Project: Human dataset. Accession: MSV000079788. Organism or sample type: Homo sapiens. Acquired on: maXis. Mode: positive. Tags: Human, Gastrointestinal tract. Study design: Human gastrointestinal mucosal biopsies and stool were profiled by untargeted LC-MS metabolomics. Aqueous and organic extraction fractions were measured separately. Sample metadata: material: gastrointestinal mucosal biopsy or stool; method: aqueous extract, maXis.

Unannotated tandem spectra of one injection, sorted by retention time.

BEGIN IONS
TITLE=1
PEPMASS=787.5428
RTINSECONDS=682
108.090 138
115.072 81
121.100 90
133.006 84
155.099 88
161.057 84
184.073 196
185.077 131
237.137 82
264.148 83
335.253 95
347.207 106
352.181 101
357.273 109
369.206 116
395.265 92
403.280 421
404.285 223
405.294 84
417.256 93
434.326 83
434.368 84
442.096 88
444.292 82
459.752 82
473.357 112
477.309 95
486.363 158
488.352 83
509.349 82
524.495 170
633.065 88
753.201 94
783.937 87
785.546 121
787.538 999
END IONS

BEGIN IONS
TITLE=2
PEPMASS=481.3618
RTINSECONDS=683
120.042 38
126.132 39
140.002 44
151.114 37
160.053 37
160.076 44
161.092 38
165.087 56
167.068 37
177.092 59
193.156 44
198.125 45
199.003 38
203.066 38
203.109 42
205.193 39
211.114 42
213.164 38
245.152 38
270.130 39
274.112 40
314.196 40
314.228 38
319.186 44
322.212 40
329.242 57
339.206 63
359.160 44
398.320 39
405.265 48
451.349 126
452.352 59
453.367 72
479.345 165
479.417 48
481.363 999
END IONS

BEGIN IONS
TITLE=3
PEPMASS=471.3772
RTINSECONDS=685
119.085 76
145.060 51
145.099 54
147.118 47
149.132 43
157.100 48
163.154 42
165.086 105
168.090 50
171.081 41
172.989 48
174.127 44
183.030 40
186.145 45
187.038 72
187.113 56
188.071 73
189.013 43
191.182 40
233.093 74
266.173 40
289.245 42
300.071 43
303.726 40
321.205 71
332.248 45
332.749 50
333.246 46
339.215 81
355.221 69
403.277 67
416.367 49
439.351 50
452.229 42
469.330 57
471.374 999
END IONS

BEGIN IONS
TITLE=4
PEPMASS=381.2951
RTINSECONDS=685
131.001 374
139.004 230
140.993 242
142.998 235
144.996 171
152.995 279
153.020 338
155.013 375
156.990 176
164.995 168
167.038 311
169.014 220
170.994 999
172.989 324
174.990 401
176.983 197
181.051 418
183.027 165
185.009 893
187.004 441
189.003 803
191.001 325
191.035 176
195.067 186
197.059 229
199.003 245
199.025 655
201.021 305
203.019 311
213.038 250
223.093 165
225.044 208
339.175 224
339.215 207
379.280 230
381.297 215
END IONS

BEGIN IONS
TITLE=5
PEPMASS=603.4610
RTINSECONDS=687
145.100 45
165.090 109
221.151 163
319.192 70
321.208 757
322.211 168
323.217 42
339.218 999
340.222 204
357.230 261
358.234 54
END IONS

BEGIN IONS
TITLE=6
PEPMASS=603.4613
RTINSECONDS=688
119.087 41
165.090 59
221.152 102
319.192 47
321.207 637
322.213 156
337.205 48
339.218 999
340.222 173
357.228 201
358.235 72
END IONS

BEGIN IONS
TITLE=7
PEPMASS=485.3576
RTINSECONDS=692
121.100 21
135.118 34
149.093 20
149.120 22
159.088 22
162.139 20
176.065 33
178.059 22
185.108 22
187.074 23
191.102 21
215.181 20
227.103 120
228.102 62
229.166 20
237.145 20
253.198 20
259.113 22
277.168 21
300.098 20
307.260 31
314.272 22
321.209 92
321.274 42
339.216 81
340.222 45
341.221 23
345.147 21
349.208 20
357.235 22
394.077 21
465.331 26
482.257 21
482.359 48
483.339 327
485.356 999
END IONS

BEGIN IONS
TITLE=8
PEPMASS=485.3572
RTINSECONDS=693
109.088 21
125.094 26
161.145 21
163.078 20
174.074 22
174.987 23
176.099 21
179.064 20
197.081 24
197.101 22
199.078 25
201.168 27
203.061 31
205.044 21
227.100 106
246.151 20
247.120 26
247.168 21
249.145 21
265.155 24
274.290 22
275.157 21
299.158 21
317.066 24
319.189 21
321.207 87
321.279 30
339.215 88
357.227 32
425.357 34
443.352 27
469.433 21
473.824 23
482.361 106
483.342 239
485.357 999
END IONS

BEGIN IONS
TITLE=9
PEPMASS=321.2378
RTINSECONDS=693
91.059 349
95.085 999
97.071 407
97.102 485
106.064 325
107.085 504
109.101 597
110.977 286
111.115 281
121.104 727
123.081 344
131.085 519
133.027 276
134.102 276
135.117 490
143.102 281
147.117 310
148.125 398
149.130 917
151.147 514
153.131 306
160.123 393
163.146 567
165.167 364
167.146 364
177.163 500
189.089 451
189.169 310
191.173 388
205.198 306
211.133 315
231.107 364
243.116 349
265.259 466
287.153 310
319.221 276
END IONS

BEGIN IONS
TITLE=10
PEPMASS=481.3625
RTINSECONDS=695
108.998 27
119.090 29
125.094 30
131.046 32
135.117 36
147.040 28
152.058 37
154.090 30
175.034 28
191.024 28
191.104 38
195.100 29
203.083 30
258.166 29
289.073 30
297.165 31
301.175 30
303.150 29
306.193 28
311.981 32
315.193 40
321.207 113
339.220 88
360.262 28
378.363 28
404.276 28
409.362 30
437.342 28
451.356 34
452.361 39
461.288 31
464.331 36
467.366 37
470.262 30
479.349 87
481.363 999
END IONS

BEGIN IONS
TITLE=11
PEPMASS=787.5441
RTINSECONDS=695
107.087 72
134.095 74
161.096 47
184.075 105
186.110 49
265.139 62
281.152 48
295.171 62
307.113 58
327.234 66
345.281 47
357.277 79
369.356 72
385.941 53
395.250 65
401.262 68
403.279 343
404.286 91
405.293 306
406.294 72
407.316 74
413.262 163
414.208 57
485.347 72
524.497 239
525.493 108
526.506 97
660.127 56
695.419 63
767.504 51
783.553 50
784.304 58
784.504 54
785.506 173
785.546 114
787.544 999
END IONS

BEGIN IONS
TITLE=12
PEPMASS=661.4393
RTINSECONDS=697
161.128 87
170.995 69
175.132 119
185.008 72
203.173 80
226.100 80
227.062 74
259.195 71
269.084 137
319.229 71
327.217 131
328.225 80
336.182 77
337.181 203
338.187 115
339.184 175
340.180 88
341.206 999
342.207 317
343.220 202
354.194 75
355.194 184
355.267 78
357.184 86
358.233 123
363.249 87
387.315 82
389.248 88
447.287 100
524.498 80
620.369 112
643.415 71
644.417 79
659.441 254
659.511 80
661.438 630
END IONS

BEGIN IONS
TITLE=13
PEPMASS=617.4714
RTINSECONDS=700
135.064 50
188.013 63
198.030 61
217.158 80
244.139 62
248.919 109
252.067 52
289.946 70
290.007 54
305.957 65
309.958 48
319.222 999
320.225 235
321.239 809
322.240 158
323.230 80
334.156 79
336.172 54
337.145 61
337.187 121
337.233 54
339.218 178
349.966 55
355.207 129
393.977 122
413.979 112
415.977 138
455.988 61
475.994 138
477.995 68
540.005 392
558.013 107
599.454 53
614.445 101
615.449 509
617.469 866
END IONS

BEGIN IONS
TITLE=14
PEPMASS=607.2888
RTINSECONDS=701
141.071 47
147.116 61
159.118 58
165.084 43
180.106 87
184.070 73
201.169 46
273.108 60
279.230 46
319.160 40
321.205 146
322.208 135
323.203 65
325.207 105
327.231 145
338.192 41
339.219 170
340.220 240
341.226 46
358.229 63
439.359 49
459.211 46
460.226 63
461.225 82
487.240 47
505.219 59
519.245 46
531.239 51
544.276 40
547.266 198
548.270 172
549.283 44
578.249 52
605.364 93
605.403 67
607.291 999
END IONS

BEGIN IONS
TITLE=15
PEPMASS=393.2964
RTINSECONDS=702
90.098 92
107.084 88
111.042 81
123.121 86
132.106 107
145.013 85
148.021 85
149.020 151
151.144 81
161.095 75
189.161 82
191.018 115
192.029 74
192.181 74
199.034 81
201.973 85
204.142 97
215.076 80
217.016 78
220.064 77
232.089 85
253.105 85
257.157 77
297.268 74
305.239 136
308.996 78
317.744 81
318.987 92
322.223 77
324.233 80
347.214 104
352.179 112
360.258 74
371.223 81
373.212 161
393.295 999
END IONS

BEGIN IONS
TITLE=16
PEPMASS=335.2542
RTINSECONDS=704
91.054 180
95.087 337
98.059 180
108.090 183
112.070 177
121.104 219
123.125 183
125.083 180
131.086 189
141.078 174
142.120 189
147.122 293
151.073 399
152.077 183
152.104 177
153.130 195
161.148 183
167.014 204
167.039 310
169.054 180
177.020 198
179.037 177
182.150 328
183.042 189
185.008 346
210.882 231
213.116 180
223.103 174
229.121 180
251.135 177
274.188 183
278.244 198
305.226 239
306.313 278
333.294 304
335.258 999
END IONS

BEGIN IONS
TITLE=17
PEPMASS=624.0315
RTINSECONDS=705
477.988 50
540.005 124
558.015 47
622.029 999
END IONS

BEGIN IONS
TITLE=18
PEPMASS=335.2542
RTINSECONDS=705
95.087 318
107.051 177
107.087 158
109.101 329
110.064 174
120.081 149
123.084 180
123.114 169
124.081 158
130.069 152
130.995 149
131.078 172
135.117 456
137.129 149
140.104 189
141.114 163
153.061 149
154.124 189
157.019 172
162.142 183
164.994 284
180.987 186
184.980 166
187.157 189
197.009 180
204.034 155
223.156 174
224.201 248
235.106 169
236.139 160
236.234 174
238.211 191
245.138 200
251.125 194
264.236 158
335.251 999
END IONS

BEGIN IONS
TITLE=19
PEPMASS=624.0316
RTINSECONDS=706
477.987 48
540.005 112
622.028 999
END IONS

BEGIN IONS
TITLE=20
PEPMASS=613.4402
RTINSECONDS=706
133.083 70
138.029 67
149.030 75
161.136 74
161.966 75
162.086 72
166.125 69
191.101 68
217.112 70
217.162 69
233.188 73
255.131 73
261.145 74
270.134 73
287.184 68
297.271 82
303.220 86
305.237 70
318.213 70
319.222 144
321.235 103
332.249 82
335.155 95
336.219 86
368.170 68
369.094 79
387.233 68
393.217 96
407.234 90
414.241 71
517.391 74
597.432 96
610.048 78
610.419 90
611.421 133
613.437 999
END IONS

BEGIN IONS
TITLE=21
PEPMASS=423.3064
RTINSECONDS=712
95.086 181
107.090 214
144.084 108
154.011 106
159.114 158
161.128 113
162.155 108
167.012 103
169.022 179
173.010 112
177.164 128
182.052 131
182.996 103
187.145 140
189.163 229
201.156 126
207.059 108
207.127 103
213.048 103
215.178 320
222.022 119
240.181 105
258.185 117
273.220 106
276.205 103
279.293 108
297.161 120
321.230 103
331.209 117
357.277 259
382.201 112
395.230 140
413.235 259
414.238 174
415.238 135
423.308 999
END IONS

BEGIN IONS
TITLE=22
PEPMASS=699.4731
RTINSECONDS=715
79.905 61
145.971 59
178.073 58
202.131 59
206.143 61
247.242 65
248.941 59
271.161 59
291.164 73
302.250 59
305.148 60
306.275 102
308.288 71
315.184 74
321.229 95
322.212 82
339.222 92
358.304 81
384.282 63
403.278 114
404.278 64
426.243 65
458.264 59
489.316 80
502.291 62
563.355 74
612.425 68
639.408 65
659.299 66
683.744 64
696.417 59
696.500 128
697.438 75
697.485 85
697.962 62
699.469 999
END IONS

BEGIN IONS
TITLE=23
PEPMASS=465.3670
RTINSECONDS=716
109.107 123
113.026 123
129.070 129
139.083 131
147.115 135
149.096 139
165.092 999
165.123 123
166.096 219
167.092 143
174.990 127
175.008 131
180.102 125
199.117 129
201.162 139
204.111 217
205.120 174
206.066 123
207.056 133
227.134 127
229.193 135
233.154 145
303.275 135
312.167 137
321.209 358
336.169 139
339.216 229
340.219 186
357.230 151
374.240 127
374.286 145
377.276 125
381.295 174
395.236 143
427.359 182
465.368 882
END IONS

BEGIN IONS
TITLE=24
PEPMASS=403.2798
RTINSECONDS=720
109.066 206
117.000 106
117.962 149
119.971 108
137.059 276
138.063 104
147.096 118
158.018 121
175.112 120
176.155 113
177.091 99
187.108 108
187.143 99
190.120 101
191.139 106
199.143 104
205.201 109
209.080 106
213.157 99
235.210 127
269.153 101
278.961 99
305.233 116
311.187 114
313.947 99
319.185 130
321.209 385
321.369 108
323.230 198
337.199 146
338.990 166
339.220 328
355.218 111
356.235 125
383.340 108
403.278 999
END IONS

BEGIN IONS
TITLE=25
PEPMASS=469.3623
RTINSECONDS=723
95.081 34
141.964 49
147.120 39
159.942 35
163.025 34
170.130 36
173.073 36
175.150 39
178.017 38
186.063 270
187.069 89
188.037 40
188.069 65
191.095 36
203.143 38
208.068 38
209.140 36
217.194 35
227.098 35
239.727 43
269.143 40
304.101 35
305.279 148
306.242 36
306.280 106
319.214 35
339.201 37
342.235 42
344.188 47
367.109 36
405.281 36
429.351 37
454.436 35
466.364 55
467.340 42
469.362 999
END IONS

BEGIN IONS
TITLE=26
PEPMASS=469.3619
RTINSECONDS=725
130.080 95
132.078 87
138.982 101
140.988 85
154.008 87
159.095 91
159.985 91
160.077 99
160.991 95
161.130 91
168.106 123
174.072 90
177.142 87
186.065 374
187.036 184
187.157 114
202.021 88
207.027 93
214.155 109
283.145 90
289.686 87
295.206 98
299.179 90
300.250 90
305.279 327
306.280 167
308.000 95
316.164 115
341.244 96
350.325 122
351.182 96
369.278 111
398.292 107
414.346 104
467.444 98
469.361 999
END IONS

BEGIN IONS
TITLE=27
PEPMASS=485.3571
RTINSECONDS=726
114.947 62
123.088 80
144.070 74
165.088 62
188.073 64
190.082 80
191.062 76
202.097 140
213.090 64
221.098 64
226.262 67
227.104 61
237.125 66
238.902 60
252.131 65
262.160 72
263.192 64
265.161 66
271.168 67
321.211 79
323.220 71
332.140 66
341.237 135
343.247 62
357.213 64
358.233 69
359.242 83
378.134 61
414.241 61
459.193 63
470.385 75
482.373 130
483.330 229
483.380 496
483.452 65
485.356 999
END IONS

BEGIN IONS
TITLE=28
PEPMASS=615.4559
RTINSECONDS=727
107.087 53
117.095 86
133.088 82
168.105 76
207.170 55
262.082 59
294.133 77
317.214 62
318.209 53
319.223 104
320.218 53
321.203 72
335.218 112
337.231 120
338.243 72
339.218 56
357.205 85
361.217 55
366.286 53
368.231 69
372.720 52
396.241 50
410.256 62
412.739 51
420.041 53
432.780 48
437.247 55
446.292 50
539.985 63
544.819 50
566.383 66
595.435 67
610.358 49
612.382 65
613.441 391
615.458 999
END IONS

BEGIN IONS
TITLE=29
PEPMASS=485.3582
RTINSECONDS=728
134.041 85
137.127 100
145.073 106
165.082 101
173.070 97
176.964 92
177.162 80
184.977 91
211.108 83
213.084 85
217.124 85
223.171 80
247.174 120
247.251 90
252.151 111
265.181 84
267.936 91
271.076 80
273.223 85
275.941 88
277.102 98
283.181 104
289.299 84
293.202 90
321.212 90
323.228 151
341.235 129
342.240 135
356.213 90
359.243 106
389.252 125
403.284 84
417.174 85
482.367 205
483.374 957
485.354 999
END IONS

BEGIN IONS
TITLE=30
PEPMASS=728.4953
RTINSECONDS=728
99.966 35
108.082 31
117.093 67
145.100 32
167.108 36
175.132 53
177.158 31
184.082 31
195.002 46
198.032 34
233.170 45
288.697 42
337.252 44
339.275 31
345.233 42
357.225 32
364.209 32
367.196 34
370.157 34
384.235 34
403.728 34
407.222 31
412.287 35
414.302 51
430.304 64
448.274 35
475.807 39
505.342 80
611.376 33
721.641 31
725.472 35
726.492 37
726.600 42
728.495 999
END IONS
